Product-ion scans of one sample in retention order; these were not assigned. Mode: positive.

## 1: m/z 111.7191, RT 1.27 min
56.9650 89
60.0919 6
61.0074 63
61.9439 7
68.8877 14
68.8912 7
70.0126 100
70.0399 17
70.9803 5
79.0178 42
86.0255 5

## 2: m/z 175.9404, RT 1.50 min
78.9968 4
81.0333 4
89.9397 3
96.9610 19
106.9922 4
114.9718 6
117.9348 7
120.0806 10
128.9508 16
131.0018 7
135.9454 6
149.0233 100
158.9615 4
159.0772 3

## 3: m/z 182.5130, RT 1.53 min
69.0334 8
72.9370 12
95.0490 14
97.9686 28
98.9839 6
105.0333 7
113.9635 100
123.0438 12
127.9789 7
136.0753 6
141.9584 50
145.9294 7
155.0701 7
163.9395 6

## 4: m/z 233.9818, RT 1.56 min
83.0488 7
100.1119 7
111.0438 20
115.9555 7
116.9632 9
143.9501 6
144.9583 5
155.0701 36
161.9609 14
173.0807 58
174.9921 3
189.0209 8
199.0966 7
217.1068 100

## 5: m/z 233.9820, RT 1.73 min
83.0490 6
111.0439 17
115.9561 10
115.9640 16
116.9629 32
133.9660 23
148.9742 5
155.0697 42
173.0804 49
199.0962 7
214.0247 6
215.0892 27
217.1064 100
220.2452 4

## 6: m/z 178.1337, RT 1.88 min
75.0260 3
91.0541 6
105.0331 2
113.9635 5
118.0317 5
119.0491 33
141.9584 3
147.0439 87
149.0232 28
150.0266 7
159.9456 3
161.0596 2
161.0960 3
178.1338 100

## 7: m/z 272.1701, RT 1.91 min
60.0524 4
81.0598 5
83.9728 8
87.0439 100
97.9034 6
113.9638 10
145.0551 7
155.8017 10
159.8165 7

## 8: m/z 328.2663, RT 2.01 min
64.9344 6
75.0259 77
97.1001 17
98.0311 14
98.0366 21
98.9842 100
99.9451 14
99.9507 8
116.0572 9
200.8398 12
201.1349 10
244.1744 14
310.8658 13

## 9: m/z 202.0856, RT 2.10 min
156.0364 3
163.8857 3
165.9444 4
168.0427 3
170.1793 3
176.8278 4
179.1357 4
182.1898 3
183.8895 5
187.0634 15
188.8197 4
188.8345 6
193.9652 5
202.0860 100

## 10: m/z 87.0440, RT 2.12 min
56.9649 15
69.0336 3
70.0651 21
87.0440 100

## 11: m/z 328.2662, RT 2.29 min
75.0260 79
93.0368 4
98.9840 100
117.0731 12
282.1597 3
286.2199 6
304.2314 4
310.3122 4

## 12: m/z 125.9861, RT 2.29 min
53.0389 3
67.0541 2
69.0334 2
79.0541 4
81.0334 49
81.0698 10
83.0488 2
84.9595 5
85.0645 2
90.9032 11
108.9138 3
109.0283 100
109.0643 3
109.1012 4

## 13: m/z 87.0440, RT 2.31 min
56.9650 41
67.9157 2
69.0335 4
70.0127 4
70.0651 19
79.9518 2
79.9568 2
87.0440 100

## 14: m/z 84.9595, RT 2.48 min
56.9649 100
58.0520 20
58.9404 18
67.0542 33
84.9596 44

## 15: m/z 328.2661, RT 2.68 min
75.0260 68
89.0594 5
98.9841 100
117.0728 6
133.0856 5
286.2194 5

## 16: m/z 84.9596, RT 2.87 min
56.9650 100
57.0337 12
67.0543 25
84.9595 53

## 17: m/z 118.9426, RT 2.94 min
56.9424 11
56.9649 3
58.0652 3
72.9370 9
75.0260 11
76.0256 6
77.0227 4
90.9473 3
91.0541 100
92.0575 3
100.9566 3
102.0128 7
115.9639 9
118.9430 5

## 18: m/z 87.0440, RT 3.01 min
56.9650 100
61.0073 11
69.0334 2
69.0699 2
70.0126 15
70.0652 31
70.9804 4
71.0571 2
72.9372 7
79.0178 3
82.0046 2
87.0440 70

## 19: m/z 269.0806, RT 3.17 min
64.0086 5
79.0210 6
130.9789 12
148.9901 8
159.1003 6
161.0958 7
163.0753 9
177.0909 75
178.0941 8
195.1009 100
196.1047 12
227.0698 26
269.0811 29

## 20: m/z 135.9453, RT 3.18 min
55.9345 2
56.9425 10
59.0492 5
72.9371 15
73.0647 100
74.0681 9
74.9527 12
75.0259 2
89.0596 19
90.9476 9
91.0539 3
100.9320 4
118.0317 4
118.9426 7

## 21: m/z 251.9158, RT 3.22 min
59.0494 8
98.9845 5
105.0335 6
112.9560 5
113.9636 29
120.0569 100
121.0602 8
130.9662 46
149.0231 84
150.0263 9
152.0466 9
154.9670 7
163.0752 19
194.9424 5

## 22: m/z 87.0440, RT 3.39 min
54.9315 2
56.9650 97
59.0493 3
61.0072 4
69.0332 4
70.0124 5
70.0651 36
70.9804 3
71.0130 2
72.9368 5
79.0180 2
80.0256 2
87.0439 100

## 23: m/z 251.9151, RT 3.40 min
59.0492 16
98.9839 5
105.0335 7
112.9557 16
113.9636 42
120.0569 100
121.0600 7
130.9663 81
149.0231 76
150.0265 6
152.0467 15
154.9672 8
162.1026 5
163.0752 17

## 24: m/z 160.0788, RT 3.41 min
56.9424 8
72.9370 14
74.0419 3
75.0260 15
92.0525 11
97.9686 24
113.9635 100
114.9645 3
117.0699 3
118.0317 21
127.9791 6
133.0646 13
136.0423 4
141.9583 11

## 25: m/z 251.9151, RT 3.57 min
59.0492 8
105.0332 5
112.9557 6
112.9668 5
113.9635 46
120.0569 100
121.0603 9
130.9663 84
149.0230 63
150.0269 6
152.0473 7
154.9663 6
163.0752 25
177.0552 4

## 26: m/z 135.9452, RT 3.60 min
55.9345 2
56.9424 9
59.0493 2
72.9370 11
73.0647 100
74.0679 7
74.9529 9
89.0596 22
89.9395 2
90.9475 5
91.0539 2
100.9321 2
117.0909 2
118.9425 3

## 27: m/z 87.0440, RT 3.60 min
56.9650 90
61.0073 10
69.0336 3
69.0700 2
70.0125 10
70.0651 37
70.9804 5
72.9369 4
73.9996 2
79.0176 3
87.0440 100

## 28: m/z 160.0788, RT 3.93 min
56.9425 9
72.9371 13
74.0420 4
75.0261 18
92.0526 15
97.9687 27
113.9636 100
114.9649 3
117.0695 4
118.0318 26
127.9793 5
133.0647 16
136.0425 5
141.9584 11

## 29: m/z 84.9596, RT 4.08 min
56.9649 100
57.0337 17
67.0541 39
74.0553 15
84.9593 24

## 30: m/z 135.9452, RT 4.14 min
56.9425 7
59.0492 4
72.9370 9
73.0647 100
74.0681 8
74.9527 8
89.0596 22
90.9476 5
91.0540 2
100.9321 2
107.0491 2
117.0907 2
118.0318 5
118.9426 4

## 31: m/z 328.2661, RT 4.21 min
75.0260 71
84.9941 3
98.9840 100
117.0727 7
144.8755 3
211.1346 3
212.9732 15
226.2382 3
230.9845 3
233.0351 3
239.1321 4
286.2202 6

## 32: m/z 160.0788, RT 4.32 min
55.9346 3
56.9425 7
72.9371 14
75.0261 13
90.9476 2
92.0525 10
97.9687 23
113.9636 100
117.0695 3
118.0318 18
127.9793 5
133.0647 10
136.0424 4
141.9585 12

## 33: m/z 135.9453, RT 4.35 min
55.9345 3
56.9425 7
59.0492 3
72.9371 12
73.0647 100
74.0682 6
74.9528 10
75.0261 5
89.0597 23
90.9478 5
92.0524 3
117.0907 3
118.0320 6
118.9425 5

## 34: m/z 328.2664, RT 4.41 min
57.9037 2
75.0260 70
93.0371 4
98.9841 100
117.0733 6
212.9739 6
226.1933 3
230.9844 3
251.0485 4
286.2213 4

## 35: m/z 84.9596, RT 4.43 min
56.9650 100
67.0542 22
80.9757 12
84.9594 52

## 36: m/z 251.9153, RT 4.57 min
59.0491 18
101.0594 7
105.0334 17
112.9563 7
112.9664 8
113.9636 28
120.0568 100
121.0600 14
130.9662 83
148.9769 7
149.0231 91
152.0464 20
163.0751 17
194.9398 8

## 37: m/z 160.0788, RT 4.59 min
55.9346 3
56.9424 8
72.9370 15
75.0259 13
92.0524 10
96.9605 3
97.9686 23
113.9635 100
114.9660 3
118.0317 19
127.9790 6
133.0646 9
136.0422 4
141.9583 11

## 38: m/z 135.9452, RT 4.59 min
55.9345 3
56.9423 9
72.9370 11
73.0647 100
74.0680 7
74.9526 10
75.0261 2
89.0596 23
90.9475 7
92.0524 3
99.9351 2
100.9321 3
118.0317 7
118.9427 7

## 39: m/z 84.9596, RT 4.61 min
56.9652 100
67.0167 16
67.0543 21
81.0003 10
84.9597 28

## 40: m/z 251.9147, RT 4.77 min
59.0492 15
101.0597 7
105.0339 6
112.9563 5
113.9637 22
120.0569 100
121.0603 7
130.9662 63
149.0232 62
150.0266 16
152.0469 9
163.0754 9
193.9199 5
194.9411 6

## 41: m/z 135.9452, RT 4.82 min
55.9345 2
56.9424 13
59.0493 2
72.9370 15
73.0647 100
74.0679 11
74.9528 14
75.0259 5
89.0596 24
90.9476 8
100.9321 6
107.0489 2
118.0317 9
118.9427 6

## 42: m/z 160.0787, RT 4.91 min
56.9425 8
72.9370 13
74.0420 3
75.0260 14
92.0525 12
97.9687 25
113.9636 100
117.0700 2
118.0317 22
127.9793 6
128.9504 3
133.0647 10
136.0424 4
141.9586 11

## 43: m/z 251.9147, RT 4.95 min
59.0492 10
79.9876 4
101.0596 4
113.9633 23
120.0567 100
121.0603 7
130.9663 37
149.0229 72
150.0268 6
152.0469 16
154.9673 7
163.0755 25
194.9410 7
216.1568 5

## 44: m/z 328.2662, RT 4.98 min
75.0260 59
98.9840 100
117.0729 4
130.0144 3
191.1111 3
199.7838 4
202.0415 3
212.9736 11
286.2196 5

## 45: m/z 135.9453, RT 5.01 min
56.9424 7
59.0491 3
72.9370 10
73.0647 100
74.0679 10
74.9527 8
75.0258 4
89.0596 23
90.9478 6
91.0539 3
100.9319 3
107.0489 3
118.0318 6
118.9425 5

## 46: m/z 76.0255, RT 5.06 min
52.0805 5
56.9651 100
68.5124 5

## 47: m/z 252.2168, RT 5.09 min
59.0492 10
72.9369 7
105.0334 7
113.9635 73
120.0568 100
121.0601 11
130.9665 66
149.0232 62
150.0263 12
152.0468 8
154.9670 32
163.0749 13
193.9191 9
212.0374 7

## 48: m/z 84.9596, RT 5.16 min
56.9649 100
57.0335 21
66.9797 12
67.0541 28
84.9595 28

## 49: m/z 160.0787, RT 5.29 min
56.9425 8
72.9371 16
74.0419 3
75.0260 12
92.0525 10
97.9687 28
113.9636 100
118.0317 17
127.9793 6
129.0202 3
133.0648 10
136.0423 3
137.0594 5
141.9586 11

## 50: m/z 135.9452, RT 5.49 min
55.9347 5
56.9424 10
59.0492 4
72.9370 13
73.0647 100
74.0680 9
74.9527 10
75.0259 3
89.0596 22
90.9476 5
100.9318 4
117.0909 3
118.0316 4
118.9428 6

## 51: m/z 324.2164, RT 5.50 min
80.0036 4
99.8610 5
133.0283 42
149.0231 35
151.0381 6
165.0545 10
181.9654 7
201.8377 6
208.9898 11
223.9766 100
224.9801 33
238.9996 25
254.9946 59

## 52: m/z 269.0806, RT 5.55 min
72.0207 6
112.1272 6
130.9790 27
148.9898 9
163.0752 10
177.0911 52
195.1009 100
196.1052 12
226.7786 7
227.0708 27
237.0542 8
251.2714 7
269.0800 47

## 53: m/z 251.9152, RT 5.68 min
59.0492 7
101.0594 5
105.0337 6
113.9635 22
120.0568 100
121.0599 12
130.9662 47
137.0959 6
149.0231 78
152.0467 7
154.9668 9
163.0753 19
177.0546 6
194.9411 15

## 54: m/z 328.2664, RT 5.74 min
72.8983 3
75.0260 64
93.0367 4
98.9840 100
117.0726 13
166.2162 3
170.0558 3
212.9738 4
286.2191 6

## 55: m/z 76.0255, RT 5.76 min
50.1681 5
56.9651 100
58.0289 7
62.9897 5
72.0528 6
73.2979 6

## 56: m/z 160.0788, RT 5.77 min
56.9424 8
72.9371 14
74.0420 4
75.0260 14
90.9475 2
92.0525 11
97.9686 25
113.9636 100
114.9654 2
118.0317 20
127.9791 7
133.0646 10
136.0424 3
141.9585 12

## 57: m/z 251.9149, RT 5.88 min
59.0493 8
93.1189 4
105.0334 6
113.9634 14
120.0569 100
121.0597 8
130.9664 33
133.9055 4
149.0231 54
152.0460 5
154.9674 5
163.0745 16
194.9405 7
200.8435 4

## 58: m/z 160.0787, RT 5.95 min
55.9346 2
56.9425 8
72.9371 14
75.0261 12
92.0525 11
97.9687 23
113.9636 100
114.9658 3
118.0318 21
127.9792 6
131.9742 3
133.0648 8
136.0423 4
141.9585 12

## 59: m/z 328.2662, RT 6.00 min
75.0260 68
97.0694 3
98.9840 100
124.0262 3
286.2207 11

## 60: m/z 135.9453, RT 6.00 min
55.9345 7
56.9424 14
72.9371 17
73.0647 100
74.0679 8
74.9527 11
75.0258 2
89.0595 17
90.9474 6
91.0538 5
99.9350 2
100.9319 5
118.0316 6
118.9424 7

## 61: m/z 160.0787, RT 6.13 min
55.9345 2
56.9424 8
72.9370 15
74.0420 3
75.0260 15
92.0524 11
97.9686 29
113.9635 100
114.9646 3
118.0317 23
127.9790 6
133.0646 9
136.0422 4
141.9583 11

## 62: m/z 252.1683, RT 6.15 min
59.0492 12
101.0595 9
105.0334 6
112.9564 6
113.9637 30
120.0568 100
121.0604 9
130.9662 47
149.0230 63
150.0269 9
152.0468 7
154.9666 11
163.0751 12
193.9203 6

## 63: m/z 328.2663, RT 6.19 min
75.0260 68
93.0364 4
98.9841 100
117.0727 5
212.9743 4
286.2190 12

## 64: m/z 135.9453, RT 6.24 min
56.9424 10
59.0492 2
72.9370 10
73.0647 100
74.0681 9
74.9526 9
75.0258 6
89.0596 20
90.9475 5
91.0541 2
100.9319 2
117.0905 2
118.0317 6
118.9425 3

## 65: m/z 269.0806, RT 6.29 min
55.9343 5
64.0593 6
130.9789 9
148.9894 9
161.0963 8
163.0757 7
170.0534 6
177.0908 62
195.1016 100
196.1055 15
227.0704 14
269.0806 49

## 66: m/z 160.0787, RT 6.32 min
56.9424 8
72.9370 15
74.0420 3
75.0260 14
92.0525 10
96.9607 2
97.9686 22
113.9635 100
118.0317 22
127.9792 6
128.9503 2
133.0646 8
136.0424 4
141.9585 13

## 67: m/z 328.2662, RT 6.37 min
66.0549 3
75.0260 72
79.9640 3
93.0367 6
98.9840 100
117.0726 6
209.1555 3
252.1114 4
286.2199 7
304.2319 4

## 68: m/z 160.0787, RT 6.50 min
56.9424 7
69.0699 3
72.9370 14
74.0420 3
75.0260 16
92.0524 13
97.9686 27
113.9635 100
114.9646 3
118.0317 24
127.9793 6
133.0646 10
136.0422 5
141.9584 11

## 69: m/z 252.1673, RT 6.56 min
59.0491 9
101.0596 11
105.0331 9
105.8467 7
113.9637 67
120.0568 100
121.0600 8
130.9660 69
149.0233 78
152.0460 12
154.9670 30
163.0752 12
171.1008 9
194.9406 13

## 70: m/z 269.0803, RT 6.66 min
58.9477 5
62.0276 6
80.0091 6
114.9169 6
130.9790 14
148.9895 14
163.0753 7
177.0905 81
178.0941 11
195.1011 100
196.1039 9
227.0704 10
269.0804 37

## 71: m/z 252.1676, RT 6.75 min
59.0492 24
98.9836 7
105.0333 7
113.9398 7
113.9633 48
120.0568 100
121.0596 7
130.9662 48
149.0234 73
150.0262 9
152.0460 9
154.9669 14
163.0751 23
194.9416 9

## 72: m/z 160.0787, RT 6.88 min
55.9347 2
56.9424 7
72.9370 15
74.0420 4
75.0260 23
90.9476 2
92.0525 18
97.9686 24
113.9635 100
118.0317 35
127.9791 6
133.0647 8
136.0422 7
141.9584 12

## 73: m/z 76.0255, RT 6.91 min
51.1038 7
51.8787 6
53.4108 5
56.8298 7
56.9650 100
62.9895 7
64.5119 7
66.1691 6
66.4353 7

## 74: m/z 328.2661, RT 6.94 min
59.0492 3
75.0260 69
83.0332 2
89.0595 3
90.9619 2
93.0361 4
98.9840 100
117.0728 5
133.0859 4
218.8678 3
231.1763 3
286.2195 5

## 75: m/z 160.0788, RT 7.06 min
56.9425 8
72.9371 14
74.0420 5
75.0260 24
92.0525 18
93.0367 3
97.9687 25
113.9636 100
114.9652 2
118.0318 39
127.9792 7
133.0647 10
136.0423 6
141.9586 11

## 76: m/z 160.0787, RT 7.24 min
56.9425 8
72.9371 15
74.0419 6
75.0260 28
92.0525 23
97.9687 28
113.9636 100
114.9658 3
117.0714 3
118.0318 42
127.9793 6
133.0646 9
136.0423 7
141.9585 12

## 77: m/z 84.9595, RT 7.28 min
56.9649 100
67.0165 35
67.0541 41
84.9594 50

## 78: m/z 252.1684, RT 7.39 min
59.0492 23
101.0597 8
105.0330 8
112.9555 10
113.9636 42
120.0569 100
130.9664 46
147.0443 6
149.0234 75
150.0275 9
152.0475 12
154.9673 13
163.0759 7
191.1078 7

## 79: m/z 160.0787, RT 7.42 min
56.9424 8
72.9370 13
74.0419 7
75.0260 32
92.0524 26
97.9686 25
113.9635 100
114.9647 3
118.0317 46
127.9791 7
128.9506 3
133.0646 10
136.0422 7
141.9585 13

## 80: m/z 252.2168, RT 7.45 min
59.0492 24
99.0774 5
101.0597 12
113.9637 32
120.0569 100
121.0599 8
130.9659 37
149.0236 53
152.0466 9
154.9675 9
163.0749 9
165.9931 5
191.0376 5

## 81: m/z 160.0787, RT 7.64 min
56.9424 9
72.9371 14
74.0419 9
75.0260 51
92.0525 37
93.0363 3
97.9687 25
113.9636 100
118.0317 71
127.9791 6
133.0647 15
136.0423 13
141.9584 10
160.0786 3

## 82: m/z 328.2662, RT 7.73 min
66.0393 3
75.0260 62
93.0369 4
98.9841 100
112.9177 3
113.8839 3
117.0727 12
286.2219 4
311.3259 4

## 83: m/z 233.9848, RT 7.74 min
72.9369 2
83.0490 6
100.1120 7
101.0596 5
111.0440 21
113.9638 20
155.0702 38
163.0048 2
173.0808 58
189.0210 6
199.0965 8
207.0313 2
217.1069 100
218.1111 3

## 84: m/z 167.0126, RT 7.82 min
73.0647 13
84.9596 100
105.9629 9
107.0854 8
108.9614 4
111.0203 4
124.9564 4
125.9861 4
126.9718 5
137.0598 5
142.9666 7
149.0233 21
149.0465 5
149.0599 5

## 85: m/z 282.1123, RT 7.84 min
53.0831 6
56.0383 5
141.9834 5
149.0236 10
150.0265 32
151.0282 27
194.9960 12
202.1051 6
213.8886 13
240.0438 8
264.1014 100

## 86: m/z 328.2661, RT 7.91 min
67.0272 3
75.0260 72
93.0367 4
98.8618 3
98.9840 100
117.0728 7
129.9156 3
136.8286 3
151.0390 14
175.8578 3
264.1143 3
273.7030 4
286.2185 15
291.7978 3

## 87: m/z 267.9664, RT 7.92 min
54.8986 4
59.0492 31
62.0610 4
64.0240 5
79.9680 5
88.0149 5
98.9843 40
151.0383 7
163.0750 9
177.0909 69
191.0058 6
195.1016 100
256.1476 6

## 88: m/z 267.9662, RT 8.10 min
59.0491 7
64.9426 4
98.9841 29
108.8831 4
161.0965 7
163.0754 5
177.0907 59
195.1010 100
195.9756 5
199.0388 25
203.0706 7
224.0369 6
231.0660 11
249.0760 6

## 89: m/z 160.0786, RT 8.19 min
56.9425 7
72.9370 15
74.0419 10
75.0260 50
92.0525 45
95.0853 5
97.9687 20
113.9635 100
117.0710 5
118.0317 84
127.9794 6
133.0645 19
136.0424 16
141.9585 10

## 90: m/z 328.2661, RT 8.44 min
75.0260 61
98.9841 100
117.0729 6
130.0415 4
133.0642 6
137.0596 16
147.0437 3
161.0599 4
162.0676 35
177.0546 4
209.0824 3
264.8665 3
286.2193 7
297.0753 39

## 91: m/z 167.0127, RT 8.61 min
59.0494 4
73.0648 12
84.9596 100
105.9629 5
111.0203 4
121.1012 3
124.9565 5
125.9861 5
126.9720 5
137.0600 4
142.9668 5
149.0235 7
149.0462 3
149.0601 3

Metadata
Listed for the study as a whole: Aspergillaceae sp., Meruliaceae sp.
Acquired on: Q Exactive Plus
Study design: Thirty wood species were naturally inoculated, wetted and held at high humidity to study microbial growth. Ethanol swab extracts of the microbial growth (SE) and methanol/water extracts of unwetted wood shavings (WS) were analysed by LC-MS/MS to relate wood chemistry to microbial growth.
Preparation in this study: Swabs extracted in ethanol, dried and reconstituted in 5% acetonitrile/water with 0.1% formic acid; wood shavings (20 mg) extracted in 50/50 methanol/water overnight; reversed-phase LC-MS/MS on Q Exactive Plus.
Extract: 50/50 methanol/water
Material: unwetted wood shavings
Project: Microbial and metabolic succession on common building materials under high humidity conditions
